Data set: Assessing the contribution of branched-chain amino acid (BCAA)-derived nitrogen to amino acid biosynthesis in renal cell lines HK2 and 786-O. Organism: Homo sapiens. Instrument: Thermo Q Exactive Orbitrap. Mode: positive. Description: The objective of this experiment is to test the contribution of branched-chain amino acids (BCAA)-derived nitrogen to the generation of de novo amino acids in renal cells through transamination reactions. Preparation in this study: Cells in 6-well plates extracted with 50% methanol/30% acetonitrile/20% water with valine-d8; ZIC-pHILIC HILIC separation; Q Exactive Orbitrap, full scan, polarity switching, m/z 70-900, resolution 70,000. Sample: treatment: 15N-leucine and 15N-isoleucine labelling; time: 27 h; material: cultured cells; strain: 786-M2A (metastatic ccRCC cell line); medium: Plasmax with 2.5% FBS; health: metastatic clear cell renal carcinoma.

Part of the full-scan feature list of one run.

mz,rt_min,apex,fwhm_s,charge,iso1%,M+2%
236.112,7.50,1.9e5,112,-,-,-
108.080,7.50,1.8e5,115,-,-,-
392.287,7.50,1.7e5,9,-,-,-
139.050,7.50,1.5e5,14,-,-,-
114.055,7.50,1.4e5,9,-,-,-
111.117,7.52,1.0e6,33,-,-,-
88.075,7.52,7.0e5,64,-,-,-
332.185,7.52,4.1e5,119,1,32,-
270.957,7.52,3.7e5,14,-,-,-
162.147,7.52,1.7e5,12,-,-,-
611.182,7.52,1.3e5,38,-,-,-
144.102,7.54,7.5e5,22,-,-,-
98.984,7.54,6.6e5,28,-,-,-
313.175,7.54,3.0e5,118,-,-,-
354.201,7.54,1.3e5,9,-,-,-
256.165,7.56,2.3e5,112,-,-,-
496.419,7.56,1.6e5,104,-,-,-
163.053,7.56,1.2e5,93,-,-,-
283.164,7.56,1.2e5,107,-,-,-
270.180,7.56,1.2e5,15,-,-,-
116.066,7.56,1.1e5,14,-,-,-
86.060,7.59,4.8e5,17,-,-,-
302.147,7.59,1.8e5,57,-,-,-
125.090,7.59,1.6e5,116,-,-,-
483.407,7.59,9.9e4,17,-,-,-
204.086,7.61,4.1e5,21,-,-,-
99.055,7.61,2.4e5,114,-,-,-
250.987,7.61,1.6e5,13,-,-,-
242.157,7.61,1.5e5,105,-,-,-
364.341,7.61,1.5e5,85,-,-,-
147.022,7.61,1.0e5,23,-,-,-
366.132,7.61,9.9e4,14,-,-,-
186.112,7.61,9.4e4,5,-,-,-
186.076,7.61,8.8e4,5,-,-,-
247.166,7.63,1.5e5,88,-,-,-
95.060,7.63,1.1e5,15,-,-,-
117.067,7.65,1.1e6,11,-,-,-
156.138,7.65,4.6e5,133,-,-,-
298.096,7.65,2.0e5,110,-,-,-
538.161,7.65,1.3e5,81,-,-,-
